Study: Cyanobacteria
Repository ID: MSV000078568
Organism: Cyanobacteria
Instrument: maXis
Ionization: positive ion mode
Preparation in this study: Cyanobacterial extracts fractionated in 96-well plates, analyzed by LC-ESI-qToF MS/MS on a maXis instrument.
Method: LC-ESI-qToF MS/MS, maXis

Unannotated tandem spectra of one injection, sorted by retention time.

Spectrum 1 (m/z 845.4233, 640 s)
mass/charge | abundance
189.0880 | 6
226.9497 | 22
315.1462 | 7
315.1765 | 6
362.9255 | 13
425.3540 | 6
427.2793 | 96
427.3805 | 6
428.2787 | 21
429.2863 | 7
430.9117 | 7
439.2855 | 16
441.2948 | 100
442.3001 | 51
460.3333 | 6
508.5533 | 6
843.4941 | 6
843.5495 | 7

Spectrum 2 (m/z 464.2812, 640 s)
mass/charge | abundance
127.1480 | 43
149.0205 | 85
158.9711 | 39
179.1049 | 58
226.9538 | 87
242.2797 | 49
275.1637 | 85
293.1706 | 51
303.1390 | 89
327.1441 | 59
393.2078 | 42
419.3128 | 100
420.3141 | 62
427.2844 | 39
442.3177 | 40
443.3017 | 40
461.2602 | 40
461.3423 | 39

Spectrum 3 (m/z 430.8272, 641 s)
mass/charge | abundance
63.0223 | 7
140.1060 | 7
158.9627 | 30
198.9574 | 8
226.9499 | 100
294.9332 | 8
311.2900 | 12
315.2698 | 8
352.2885 | 9
361.1009 | 8
365.1125 | 7
374.2599 | 8
395.2723 | 7
397.2369 | 8
413.3518 | 8
416.2511 | 7
429.2262 | 7
429.3182 | 38

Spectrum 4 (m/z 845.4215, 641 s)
mass/charge | abundance
158.9634 | 11
226.9495 | 27
283.9686 | 9
306.9171 | 9
310.9742 | 8
367.2448 | 8
427.2791 | 76
428.2860 | 20
429.2838 | 10
429.3325 | 10
430.9098 | 8
439.2847 | 10
441.2935 | 100
442.2997 | 31
443.2924 | 10
750.4863 | 8
843.5052 | 16
843.5481 | 16

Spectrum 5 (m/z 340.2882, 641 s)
mass/charge | abundance
109.1012 | 100
133.0787 | 77
146.0656 | 87
271.3140 | 62
301.1370 | 67
307.2135 | 82
307.2833 | 90
311.8485 | 63
338.3455 | 82

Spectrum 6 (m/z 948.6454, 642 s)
mass/charge | abundance
158.9639 | 12
200.9523 | 8
226.9473 | 32
234.8398 | 8
250.1575 | 8
270.9765 | 15
336.9364 | 12
362.9305 | 9
430.9125 | 12
441.2967 | 100
442.2474 | 7
442.2994 | 45
443.2991 | 14
512.2019 | 8
526.3965 | 12
667.2667 | 8
770.8628 | 8
867.2670 | 9

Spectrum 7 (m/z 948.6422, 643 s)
mass/charge | abundance
226.9478 | 13
265.9568 | 7
285.1930 | 7
294.9480 | 7
333.9522 | 6
345.0128 | 8
355.3341 | 6
430.9073 | 6
430.9706 | 6
441.2938 | 100
442.2979 | 25
443.3061 | 7
530.5182 | 8
531.4863 | 6
534.3614 | 7
634.8646 | 6
945.8258 | 6
946.6617 | 9

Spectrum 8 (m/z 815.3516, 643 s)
mass/charge | abundance
200.9518 | 32
226.9481 | 91
243.9393 | 21
253.8810 | 28
265.9550 | 20
345.2605 | 21
362.9323 | 24
364.9366 | 23
398.0652 | 20
402.2725 | 21
441.2942 | 100
469.9154 | 24
495.2441 | 20
547.9612 | 22
608.8698 | 21
678.8747 | 23
747.5253 | 20
812.5514 | 26

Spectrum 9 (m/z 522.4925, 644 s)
mass/charge | abundance
149.1379 | 39
177.1186 | 35
184.8856 | 46
209.0771 | 35
249.9053 | 32
252.1278 | 33
263.1977 | 32
285.1832 | 39
420.2529 | 37
441.2935 | 100
442.3037 | 87
443.2973 | 35
444.3119 | 32
453.2271 | 37
457.2518 | 39
520.3137 | 44
520.3617 | 36
520.5723 | 50

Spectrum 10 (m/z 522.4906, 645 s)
mass/charge | abundance
108.0799 | 59
184.8932 | 38
201.0398 | 36
217.1155 | 80
270.3070 | 30
271.3141 | 38
342.9509 | 42
355.1289 | 32
385.1825 | 33
388.8605 | 33
441.3027 | 50
442.2946 | 100
452.1823 | 34
473.3999 | 30
503.3287 | 33
505.3396 | 32
520.2978 | 36
520.5750 | 70

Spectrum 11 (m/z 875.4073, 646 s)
mass/charge | abundance
167.0754 | 5
226.9480 | 12
441.2943 | 23
442.2992 | 6
453.2965 | 7
454.2943 | 6
454.3225 | 12
455.3100 | 13
456.2838 | 6
456.3199 | 7
457.2697 | 100
458.2734 | 30
459.2733 | 9
471.1124 | 5
596.2965 | 4
605.9220 | 8
608.8794 | 5
741.8683 | 5

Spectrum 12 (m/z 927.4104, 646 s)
mass/charge | abundance
158.9595 | 6
226.9516 | 18
261.1330 | 5
271.0978 | 4
294.9352 | 6
441.2968 | 100
442.2977 | 40
443.3064 | 8
505.5390 | 4
507.3705 | 7
508.5339 | 7
508.5797 | 14
509.2846 | 19
509.5843 | 9
510.2917 | 11
510.5915 | 7
651.0471 | 5
857.7068 | 4

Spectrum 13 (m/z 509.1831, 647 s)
mass/charge | abundance
256.2609 | 4
284.2921 | 4
441.2955 | 100
442.2991 | 27
443.2952 | 8
506.3994 | 3
507.3286 | 14

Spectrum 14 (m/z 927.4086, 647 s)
mass/charge | abundance
129.9864 | 4
161.0376 | 5
187.0415 | 5
226.9547 | 5
311.9379 | 4
389.1048 | 4
441.2952 | 100
442.2980 | 21
443.3053 | 6
506.5741 | 5
508.5821 | 11
509.2783 | 12
509.5852 | 13
510.2843 | 8
859.5991 | 10
859.8571 | 4
924.6279 | 4
925.0986 | 4

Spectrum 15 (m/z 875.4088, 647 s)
mass/charge | abundance
153.0981 | 8
226.9513 | 7
265.9618 | 10
362.9294 | 10
430.9094 | 7
441.2968 | 45
442.2985 | 8
453.2984 | 15
454.3006 | 8
455.2703 | 11
455.3132 | 30
456.3194 | 9
457.2690 | 100
458.2738 | 51
459.0536 | 7
459.2689 | 18
460.2702 | 12
873.5428 | 8

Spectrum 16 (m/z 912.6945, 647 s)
mass/charge | abundance
218.9245 | 7
226.9477 | 26
266.9492 | 6
362.9173 | 11
430.9178 | 7
441.2960 | 13
489.3596 | 7
494.0145 | 7
494.5628 | 100
495.5682 | 34
496.5784 | 10
497.3459 | 11
498.9082 | 17
524.8470 | 8
770.8360 | 6
844.9617 | 7
909.6107 | 9
909.6508 | 7

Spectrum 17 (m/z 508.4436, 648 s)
mass/charge | abundance
256.2573 | 4
371.1575 | 5
396.8162 | 3
437.2272 | 4
441.2950 | 100
442.2994 | 24
443.2997 | 10

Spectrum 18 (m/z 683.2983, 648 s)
mass/charge | abundance
129.9841 | 35
189.1401 | 41
243.1218 | 38
245.7923 | 36
265.9554 | 44
283.1574 | 49
285.1833 | 37
311.2967 | 37
360.0425 | 39
383.3408 | 48
419.2136 | 37
441.3064 | 37
467.2757 | 38
506.3502 | 38
613.3235 | 37
618.3342 | 52
642.5242 | 37
681.4221 | 100

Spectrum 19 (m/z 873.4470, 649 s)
mass/charge | abundance
224.9742 | 7
226.9522 | 21
253.8877 | 7
315.1528 | 8
316.1682 | 7
430.9321 | 9
441.2938 | 75
442.3009 | 32
443.2984 | 9
453.2942 | 36
453.3502 | 7
454.2968 | 12
455.3109 | 54
456.3193 | 18
457.2690 | 100
458.2725 | 31
459.2716 | 9
566.8799 | 7

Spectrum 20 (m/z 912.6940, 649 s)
mass/charge | abundance
158.9662 | 7
197.9676 | 7
226.9512 | 20
251.1211 | 9
362.9202 | 10
404.1910 | 7
430.9025 | 9
441.2912 | 27
442.3040 | 10
491.3381 | 8
492.5439 | 15
494.5609 | 100
495.5668 | 38
496.5652 | 13
497.3860 | 8
552.2556 | 9
845.7719 | 7
909.7542 | 9

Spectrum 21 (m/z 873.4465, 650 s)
mass/charge | abundance
226.9503 | 17
265.9628 | 7
315.1531 | 8
430.9157 | 12
441.2940 | 100
442.2993 | 23
443.3145 | 7
453.2974 | 26
454.2974 | 9
455.3112 | 50
456.2739 | 7
456.3134 | 17
457.2695 | 86
458.2708 | 15
459.2725 | 13
459.3179 | 7
566.8837 | 6
833.2856 | 6

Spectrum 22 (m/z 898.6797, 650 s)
mass/charge | abundance
226.9480 | 10
230.1585 | 12
247.2111 | 9
430.9142 | 10
441.2963 | 41
442.2943 | 7
477.2313 | 7
477.3295 | 11
478.3333 | 9
480.5474 | 100
481.5537 | 45
488.9030 | 7
538.2460 | 10
565.2404 | 11
582.2818 | 9
625.2617 | 9
625.8493 | 10
895.5916 | 9

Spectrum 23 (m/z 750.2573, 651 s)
mass/charge | abundance
693.3395 | 3
709.3803 | 100
710.3820 | 43
711.3799 | 56
712.3851 | 21
713.3855 | 4

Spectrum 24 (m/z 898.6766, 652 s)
mass/charge | abundance
120.0024 | 10
226.9496 | 15
362.9220 | 12
401.9421 | 10
413.2596 | 11
429.3261 | 9
441.2978 | 34
442.2975 | 10
477.3409 | 11
478.5439 | 8
479.3362 | 11
480.5468 | 100
481.5539 | 54
482.5576 | 10
565.2285 | 13
607.2474 | 8
625.2689 | 13
895.6013 | 9

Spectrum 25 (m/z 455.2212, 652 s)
mass/charge | abundance
135.1205 | 33
140.1416 | 29
175.0164 | 26
184.9015 | 29
252.8814 | 29
315.1560 | 49
320.8623 | 55
332.0004 | 30
352.2781 | 36
358.7876 | 26
361.8886 | 31
371.1799 | 27
413.2710 | 50
419.2803 | 31
436.4469 | 26
443.1988 | 26
453.2092 | 59
453.2968 | 100

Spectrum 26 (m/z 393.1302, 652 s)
mass/charge | abundance
149.0234 | 100
186.1425 | 37
226.9521 | 27
232.0343 | 29
257.0691 | 23
323.0018 | 26
350.0594 | 23
353.2348 | 22
391.2141 | 25

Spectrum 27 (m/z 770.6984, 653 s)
mass/charge | abundance
226.9516 | 100
282.9542 | 10
353.2784 | 10
353.3026 | 10
362.9210 | 16
430.9158 | 26
441.2979 | 34
442.3041 | 29
497.9515 | 13
498.9012 | 27
623.4086 | 10
634.8779 | 16
639.4636 | 10
702.8676 | 13
702.9628 | 10
767.1359 | 19
768.1419 | 31
769.1360 | 11

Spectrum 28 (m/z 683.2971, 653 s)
mass/charge | abundance
150.1340 | 50
158.9668 | 80
287.1603 | 58
305.1565 | 56
320.8561 | 60
325.0721 | 51
378.9215 | 54
379.9177 | 50
383.1552 | 50
441.2952 | 49
447.3514 | 48
455.3113 | 49
549.4322 | 48
551.3741 | 62
613.3260 | 100
631.1381 | 55
681.3690 | 55
681.4098 | 51

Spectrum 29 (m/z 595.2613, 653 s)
mass/charge | abundance
107.9641 | 52
149.0195 | 52
158.9640 | 68
159.9643 | 56
170.0907 | 60
173.0733 | 75
184.8876 | 72
189.1271 | 53
226.9551 | 95
243.1208 | 72
284.2913 | 62
324.8928 | 54
350.9647 | 53
441.3076 | 100
483.3190 | 53
526.2869 | 57
581.4764 | 54
592.3771 | 52

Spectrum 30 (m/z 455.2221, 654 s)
mass/charge | abundance
171.0103 | 19
175.0139 | 41
179.1906 | 20
256.2940 | 21
331.1013 | 18
371.1601 | 18
385.1748 | 20
409.2480 | 20
413.2609 | 23
414.4207 | 24
433.3878 | 23
452.5084 | 19
453.2067 | 46
453.2924 | 100
